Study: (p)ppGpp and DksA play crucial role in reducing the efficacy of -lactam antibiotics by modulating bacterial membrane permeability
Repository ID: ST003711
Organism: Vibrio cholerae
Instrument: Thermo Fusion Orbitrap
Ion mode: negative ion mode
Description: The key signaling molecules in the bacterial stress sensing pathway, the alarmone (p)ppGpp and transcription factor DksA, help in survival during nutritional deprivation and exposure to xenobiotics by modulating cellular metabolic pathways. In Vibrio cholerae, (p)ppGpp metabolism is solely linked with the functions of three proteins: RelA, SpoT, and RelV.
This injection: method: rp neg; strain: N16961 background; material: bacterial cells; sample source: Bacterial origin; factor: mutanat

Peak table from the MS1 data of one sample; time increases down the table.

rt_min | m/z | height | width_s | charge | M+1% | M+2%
7.16 | 352.9879 | 3.4e3 | 12 | - | - | -
7.19 | 476.8748 | 4.7e3 | 71 | - | - | -
7.19 | 76.9878 | 4.6e3 | 39 | - | - | -
7.19 | 222.9500 | 4.3e3 | 42 | - | - | -
7.22 | 358.1986 | 3.0e4 | 7 | - | - | -
7.22 | 199.0598 | 3.9e3 | 25 | - | - | -
7.25 | 172.0978 | 3.2e4 | 9 | - | - | -
7.25 | 362.8755 | 9.1e3 | 211 | - | - | -
7.25 | 90.7729 | 7.0e3 | 34 | - | - | -
7.25 | 169.0506 | 3.7e3 | 11 | - | - | -
7.25 | 124.0402 | 3.6e3 | 27 | - | - | -
7.28 | 215.0926 | 5.2e3 | 42 | - | - | -
7.28 | 576.8639 | 4.6e3 | 81 | - | - | -
7.28 | 416.8468 | 4.4e3 | 14 | - | - | -
7.28 | 381.8681 | 3.8e3 | 35 | - | - | -
7.31 | 372.2143 | 3.0e4 | 5 | - | - | -
7.31 | 91.2349 | 8.3e3 | 37 | - | - | -
7.31 | 401.8525 | 5.0e3 | 106 | - | - | -
7.31 | 388.8914 | 3.7e3 | 16 | - | - | -
7.34 | 128.9594 | 2.7e4 | 312 | - | - | -
7.34 | 378.1673 | 1.7e4 | 11 | - | - | -
7.34 | 231.9436 | 1.2e4 | 197 | - | - | -
7.34 | 167.0349 | 1.0e4 | 11 | - | - | -
7.34 | 78.9589 | 4.7e3 | 25 | - | - | -
7.34 | 146.9828 | 4.7e3 | 12 | - | - | -
7.34 | 125.0243 | 4.0e3 | 55 | - | - | -
7.34 | 229.9373 | 3.7e3 | 19 | - | - | -
7.34 | 185.1183 | 3.5e3 | 19 | - | - | -
7.37 | 267.0100 | 6.2e3 | 23 | - | - | -
7.37 | 230.9000 | 4.4e3 | 28 | - | - | -
7.37 | 174.8290 | 3.9e3 | 28 | - | - | -
7.37 | 234.9837 | 3.9e3 | 18 | - | - | -
7.37 | 154.9961 | 3.3e3 | 11 | - | - | -
7.40 | 251.0596 | 7.0e3 | 9 | - | - | -
7.40 | 203.9368 | 3.3e3 | 18 | - | - | -
7.40 | 389.8924 | 2.9e3 | 16 | - | - | -
7.43 | 595.8593 | 4.6e3 | 55 | - | - | -
7.43 | 115.0147 | 3.9e3 | 23 | - | - | -
7.43 | 250.1449 | 2.9e3 | 11 | - | - | -
7.46 | 712.8433 | 3.4e4 | 7 | - | - | -
